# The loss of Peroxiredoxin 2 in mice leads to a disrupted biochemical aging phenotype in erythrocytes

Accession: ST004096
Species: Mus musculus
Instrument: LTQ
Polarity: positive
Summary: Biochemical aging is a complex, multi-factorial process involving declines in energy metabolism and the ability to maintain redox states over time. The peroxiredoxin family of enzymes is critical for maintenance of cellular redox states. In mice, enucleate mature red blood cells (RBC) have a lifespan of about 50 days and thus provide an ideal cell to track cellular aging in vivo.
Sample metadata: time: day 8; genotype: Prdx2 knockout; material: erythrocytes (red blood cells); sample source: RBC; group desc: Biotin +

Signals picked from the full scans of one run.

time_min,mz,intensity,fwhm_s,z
2.95,356.1,1.1e4,2,-
2.95,637.8,6.1e4,2,1
2.95,638.5,4.4e4,3,-
2.95,640.6,3.6e4,2,-
2.95,268.0,3.5e4,2,-
2.95,266.0,2.6e4,3,-
2.95,303.6,2.6e4,4,-
2.95,305.9,2.5e4,2,-
2.95,305.1,1.8e4,2,-
2.95,376.8,1.7e4,2,-
2.95,277.1,1.6e4,3,-
2.95,431.0,1.4e4,2,-
2.95,423.9,1.2e4,2,-
2.95,369.2,1.2e4,3,-
2.95,108.2,1.1e4,6,-
2.96,350.0,1.8e4,2,-
2.96,379.3,1.1e4,2,-
2.98,409.1,1.4e4,5,-
2.99,214.0,7.1e4,2,-
2.99,432.2,7.1e4,2,1
2.99,142.1,6.5e4,2,-
2.99,213.0,4.1e4,3,-
2.99,143.1,3.0e4,11,-
2.99,216.1,2.6e4,5,-
2.99,232.1,2.0e4,6,-
2.99,294.1,1.2e4,3,-
2.99,219.1,3.0e4,3,-
3.00,446.2,7.9e4,2,1
3.00,251.0,2.3e4,13,-
3.00,451.4,1.6e4,3,-
3.00,278.2,1.6e4,16,-
3.01,104.2,6.5e4,2,-
3.01,229.1,5.0e4,2,-
3.01,215.1,3.5e4,10,-
3.01,273.2,2.9e4,2,-
3.01,359.2,2.8e4,2,-
3.01,233.3,2.7e4,7,-
3.01,243.3,2.3e4,5,-
3.01,261.1,2.2e4,2,-
3.01,259.1,2.2e4,2,-
3.01,329.2,2.0e4,6,-
3.01,331.2,1.5e4,3,-
3.01,277.1,1.4e4,2,-
3.01,269.1,1.3e4,4,-
3.01,453.0,1.2e4,2,-
3.01,113.2,1.1e4,11,-
3.01,281.2,1.0e4,6,-
3.02,279.1,4.0e4,12,-
3.02,280.1,2.9e4,2,-
3.02,360.2,1.3e4,2,-
3.02,460.1,1.1e4,3,1
3.04,191.1,2.8e4,13,-
3.04,410.0,2.2e4,3,-
3.04,412.0,2.1e4,3,-
3.05,410.4,2.6e4,10,-
3.05,101.2,1.6e4,24,-
3.05,378.8,1.5e4,2,-
3.08,129.1,5.0e4,35,-
3.08,347.1,1.4e4,3,-
3.08,330.8,1.1e4,7,-
3.09,182.1,7.2e4,3,-
3.10,223.1,3.6e4,36,-
3.10,190.1,2.8e4,48,-
3.10,346.1,1.8e4,3,-
3.10,233.1,1.7e4,5,-
3.10,144.1,1.7e4,24,-
3.10,126.2,1.4e4,12,-
3.10,336.4,1.2e4,3,-
3.10,323.6,1.2e4,5,-
3.10,410.8,2.5e4,5,-
3.10,416.2,2.1e4,2,-
3.11,453.9,1.1e4,13,-
3.12,476.2,6.9e4,2,1
3.13,490.2,6.3e4,2,1
3.13,329.5,2.1e4,2,-
3.13,338.0,1.1e4,2,-
3.13,495.2,1.0e4,2,-
3.14,227.0,2.3e4,3,-
3.14,409.3,1.2e4,7,-
3.14,252.1,1.0e4,11,-
3.15,259.9,1.7e4,4,-
3.15,410.0,1.2e4,3,-
3.16,249.2,1.1e4,4,-
3.17,248.1,1.7e4,5,-
3.17,262.1,1.6e4,4,-
3.17,275.3,1.5e4,2,-
3.17,627.0,1.5e4,3,-
3.18,276.0,5.3e4,2,1
3.18,394.4,5.2e4,7,-
3.18,161.0,3.0e4,35,-
3.18,360.2,2.9e4,2,1
3.18,255.1,2.9e4,3,-
3.18,155.1,2.7e4,36,-
3.18,359.2,2.6e4,3,-
3.18,156.1,2.5e4,4,-
3.18,632.8,2.1e4,2,1
3.18,448.2,2.1e4,3,-
3.18,450.7,2.0e4,2,1
3.18,627.5,1.8e4,3,-
3.18,348.1,1.6e4,2,-
3.18,303.9,1.5e4,3,-
3.18,261.2,1.0e4,5,-
3.18,194.1,4.6e4,16,-
3.18,138.2,3.3e4,8,-
3.18,304.1,2.1e4,6,1
3.18,301.9,1.6e4,2,-
3.18,263.1,1.3e4,6,-
3.19,101.2,1.8e4,8,-
3.21,188.0,3.5e4,15,-
3.21,189.0,3.0e4,6,-
3.21,410.2,2.4e4,5,-
3.21,320.1,1.4e4,2,-
3.21,811.0,1.4e4,5,1
3.23,520.2,7.4e4,2,1
3.23,172.2,5.6e4,5,-
3.23,460.2,1.8e4,2,1
3.23,242.9,1.8e4,3,-
3.23,226.1,2.3e4,4,-
3.24,534.2,4.8e4,2,1
3.24,312.2,1.1e4,4,-
3.25,411.7,4.1e4,4,1
3.25,244.1,1.9e4,13,-
3.25,409.0,1.8e4,12,-
3.26,329.9,2.6e4,14,-
3.26,361.1,5.2e4,2,1
3.26,349.1,1.2e4,2,-
3.26,383.4,1.1e4,4,-
3.26,378.2,1.1e4,1,-
3.27,296.2,1.7e4,2,-
3.27,517.1,1.1e4,2,-
3.28,295.1,1.2e4,8,-
3.28,222.1,1.9e4,9,-
3.29,233.2,2.6e4,6,-
3.32,315.1,1.3e4,3,-
3.33,287.0,1.3e4,15,-
3.33,564.3,5.1e4,2,1
3.34,578.3,3.4e4,2,-
3.34,410.2,2.0e4,8,-
3.35,209.0,3.4e4,35,-
3.35,427.2,1.2e4,2,-
3.36,229.1,4.0e4,2,-
3.36,216.1,2.1e4,20,-
3.36,261.1,1.8e4,2,-
3.36,259.2,1.6e4,3,-
3.36,331.0,1.3e4,7,-
3.36,289.1,1.1e4,3,-
3.37,221.1,2.0e4,4,-
3.38,411.4,5.2e4,9,-
3.38,174.1,4.9e4,48,-
3.38,283.1,1.1e4,27,-
3.38,285.1,1.0e4,6,-
3.39,276.1,1.1e4,5,-
3.40,301.0,2.2e4,3,-
3.40,209.9,5.4e4,11,-
3.40,211.0,3.5e4,4,-
3.40,302.0,1.7e4,5,-
3.42,192.1,4.8e4,2,-
3.42,175.0,4.4e4,35,-
3.42,608.3,3.8e4,2,1
3.42,193.2,2.6e4,10,-
3.43,177.0,3.2e4,35,-
3.43,146.1,2.3e4,14,-
3.44,378.0,4.3e4,2,1
3.44,622.3,2.0e4,2,1
3.44,320.1,1.9e4,2,-
3.44,377.2,1.9e4,2,-
3.44,361.2,1.5e4,2,-
3.44,309.1,1.4e4,5,-
3.44,383.2,1.2e4,4,-
3.45,167.0,6.0e4,48,-
3.45,208.1,3.2e4,12,-
3.45,207.0,2.6e4,35,-
3.46,176.0,4.7e4,7,-
3.46,810.9,1.9e4,6,-
3.46,453.9,1.8e4,3,-
3.47,159.1,4.1e4,7,-
3.47,394.4,7.5e4,7,-
3.47,158.2,2.2e4,12,-
3.47,128.2,1.5e4,22,-
3.47,272.1,1.3e4,6,-
3.50,464.0,3.6e4,2,-
3.50,469.9,1.4e4,2,1
3.51,335.3,4.5e4,2,-
3.51,178.1,3.0e4,35,-
3.51,652.3,2.0e4,1,1
3.51,454.0,2.0e4,4,-
3.51,141.2,1.9e4,8,-
3.51,101.2,1.5e4,12,-
3.51,250.1,1.2e4,5,-
3.52,410.9,3.6e4,3,-
3.52,194.1,3.6e4,13,-
3.52,118.2,2.4e4,24,-
3.52,666.3,1.5e4,2,1
3.52,342.1,3.0e4,3,-
3.52,811.2,1.5e4,3,-
3.53,409.8,2.2e4,3,-
3.53,322.6,1.2e4,3,-
3.53,346.2,1.0e4,3,-
3.54,313.0,2.6e4,5,-
3.54,289.0,2.5e4,2,-
3.54,389.3,2.2e4,2,-
3.54,301.2,2.2e4,5,-
3.54,310.1,1.7e4,3,-
3.54,336.3,1.5e4,2,-
3.54,265.2,1.5e4,3,-
3.54,308.2,1.4e4,2,-
3.54,284.1,1.3e4,5,-
3.54,400.2,1.2e4,2,-
3.54,333.2,1.1e4,3,-
3.55,127.2,7.1e4,5,-
3.55,605.8,4.0e4,1,-
3.55,116.2,3.2e4,2,-
3.55,145.1,2.9e4,12,-
3.55,611.9,1.8e4,4,-
3.55,461.1,1.5e4,4,-
3.55,266.1,1.5e4,3,-
3.55,612.9,1.4e4,2,-
3.55,282.0,1.3e4,2,-
3.55,288.0,1.2e4,2,-
3.55,580.0,8.0e4,2,1
3.55,446.9,7.7e4,3,-
3.55,240.9,6.5e4,2,1
3.55,418.4,6.0e4,3,-
3.55,316.0,5.9e4,3,1
3.55,448.8,5.6e4,3,-
3.55,447.9,5.0e4,3,-
3.55,427.2,4.7e4,3,-
3.55,597.0,4.7e4,2,-
3.55,597.8,4.5e4,4,1
3.55,219.1,3.9e4,4,-
3.55,449.9,3.8e4,2,1
3.55,426.2,3.4e4,3,-
3.55,428.2,2.3e4,3,-
3.55,431.3,2.0e4,2,1
3.55,330.8,2.0e4,11,-
3.55,625.1,1.8e4,2,1
3.55,307.0,1.6e4,5,-
3.55,565.2,1.4e4,2,-
3.55,441.3,1.4e4,6,1
3.55,460.2,1.2e4,1,-
3.55,430.0,1.1e4,3,-
3.55,292.1,1.1e4,5,-
3.56,227.9,6.4e4,2,-
3.56,314.0,6.0e4,3,-
3.56,424.2,4.6e4,2,-
3.56,233.1,3.9e4,4,-
3.56,419.2,3.6e4,2,1
3.56,415.3,3.2e4,2,-
3.56,599.2,2.0e4,2,-
3.56,285.1,1.9e4,5,-
3.56,564.1,1.8e4,3,-
3.56,609.3,1.7e4,4,-
3.56,407.1,1.5e4,2,-
3.56,413.2,1.4e4,4,-
3.56,340.3,1.1e4,6,-
3.56,343.9,1.0e4,4,-
3.57,595.0,8.5e4,2,-
3.57,382.1,5.5e4,2,-
3.57,425.1,5.0e4,3,-
3.57,758.8,3.2e4,2,1
3.57,610.8,3.2e4,2,-
3.57,414.7,2.3e4,3,-
3.57,416.3,2.2e4,3,-
3.57,610.0,1.8e4,3,-
3.57,604.9,1.8e4,3,-
3.57,563.1,1.8e4,2,-
3.57,254.2,1.7e4,3,-
3.57,590.2,1.5e4,2,-
3.57,475.4,1.3e4,4,-
3.57,601.8,1.3e4,3,-
3.57,607.8,1.3e4,2,-
3.57,401.4,1.2e4,4,-
3.57,407.9,1.1e4,2,-
3.57,445.0,8.2e4,3,-
3.57,464.0,5.5e4,4,-
3.57,602.8,3.3e4,2,1
3.57,599.9,3.2e4,2,1
3.57,312.5,2.9e4,3,-
3.57,414.2,2.7e4,3,-
3.57,429.2,2.6e4,2,-
3.57,422.1,1.7e4,2,-
3.57,606.9,1.6e4,3,-
3.57,456.8,1.4e4,2,-
3.57,338.1,1.4e4,4,-
3.57,398.2,1.3e4,5,-
3.57,442.8,1.2e4,4,-
3.57,466.1,1.1e4,2,-
3.58,134.2,5.5e4,5,-
3.58,329.7,5.2e4,3,-
3.58,593.1,3.0e4,4,-
3.58,226.1,3.0e4,6,-
3.58,281.1,2.7e4,4,-
3.58,335.1,2.0e4,4,-
3.58,140.2,1.7e4,7,-
3.58,290.1,1.5e4,6,-
3.58,469.6,1.1e4,3,-
3.59,357.2,5.5e4,2,-
3.59,297.9,4.0e4,2,-
3.59,137.2,3.4e4,11,-
3.59,291.1,2.0e4,2,-
3.59,265.1,1.6e4,6,-
3.59,364.0,1.6e4,5,-
3.59,364.3,3.0e4,3,1
3.59,329.1,2.0e4,11,-
3.59,409.2,1.7e4,3,-
3.59,367.2,1.2e4,3,-
3.59,805.3,1.1e4,9,-
3.59,357.8,1.0e4,4,-
3.61,811.0,2.5e4,3,-
3.61,311.1,1.7e4,1,-
3.61,132.2,2.0e4,16,-
3.61,300.1,1.8e4,7,-
3.61,144.2,1.6e4,3,-
3.62,344.1,2.7e4,2,-
3.62,288.1,1.2e4,4,-
3.63,343.1,3.3e4,2,-
3.63,295.9,1.3e4,4,-
3.63,342.4,1.1e4,5,-
3.63,393.1,1.0e4,5,-
3.63,408.7,1.7e4,3,-
3.64,190.0,8.2e4,2,-
3.64,191.1,3.2e4,39,-
3.65,122.3,1.4e4,28,-
3.65,463.9,6.2e4,2,1
3.65,379.3,6.1e4,2,1
3.65,378.1,3.2e4,2,-
3.66,386.3,3.9e4,2,1
3.66,330.0,2.1e4,9,-
3.66,388.4,1.4e4,3,-
3.67,478.1,1.4e4,4,-
3.68,131.2,2.2e4,73,-
3.68,607.9,1.2e4,3,-
3.69,411.8,3.8e4,2,-
3.69,121.1,2.9e4,11,-
3.70,410.3,3.8e4,6,-
3.71,331.8,1.1e4,2,-
3.72,401.3,5.5e4,2,-
3.72,319.0,2.7e4,2,-
3.72,176.1,3.5e4,14,-
3.72,408.3,3.0e4,3,-
3.72,133.1,2.8e4,39,-
3.72,384.3,1.5e4,2,-
3.73,453.9,1.8e4,11,-
3.73,146.1,1.8e4,39,-
3.73,399.5,1.1e4,3,-
3.73,328.3,1.1e4,4,-
3.73,390.5,1.0e4,4,-
3.74,345.1,1.5e4,2,-
3.74,805.7,1.1e4,5,1
3.75,143.1,3.0e4,33,-
3.75,275.3,1.1e4,2,-
3.75,326.2,1.1e4,3,-
3.77,240.1,6.0e4,2,-
3.77,411.9,3.2e4,6,-
3.77,257.0,2.7e4,3,-
3.77,414.4,1.8e4,3,-
3.77,423.9,1.6e4,4,-
3.77,810.3,1.2e4,3,-
3.78,423.3,5.3e4,2,-
3.78,321.1,4.5e4,2,-
3.78,425.9,2.8e4,3,-
3.78,415.0,2.3e4,2,-
3.78,322.1,2.2e4,2,-
3.78,261.2,1.6e4,2,-
3.78,416.1,1.5e4,5,-
3.78,267.1,1.3e4,5,-
3.78,432.7,1.3e4,2,1
3.78,428.1,1.2e4,3,-
3.78,387.8,1.2e4,3,-
3.78,421.3,1.1e4,2,-
3.79,298.9,6.5e4,2,-
3.79,315.3,4.6e4,3,-
3.79,312.9,4.3e4,2,-
3.79,430.1,3.9e4,2,-
3.79,430.9,3.1e4,2,1
3.79,299.9,2.9e4,2,-
3.79,289.9,2.5e4,2,-
3.79,291.1,1.9e4,3,-
3.79,293.1,1.8e4,2,-
3.79,407.1,1.6e4,2,-
3.79,265.5,1.5e4,2,-
3.79,404.2,1.4e4,3,-
3.79,408.1,1.4e4,4,-
3.79,283.8,1.3e4,5,-
3.79,429.1,1.1e4,4,-
3.79,439.7,1.1e4,3,-
3.79,411.4,7.2e4,22,1
3.79,190.0,6.9e4,2,-
3.79,297.2,3.4e4,4,-
3.79,312.1,2.6e4,2,-
3.79,298.0,2.3e4,3,-
3.79,329.2,2.1e4,3,-
3.79,283.1,2.0e4,4,-
3.79,193.0,1.8e4,6,-
3.79,294.0,1.6e4,4,-
3.79,292.0,1.6e4,3,-
3.79,363.1,1.5e4,3,-
3.79,286.1,1.4e4,9,-
3.79,565.5,1.0e4,3,-
3.80,101.2,7.1e4,2,-
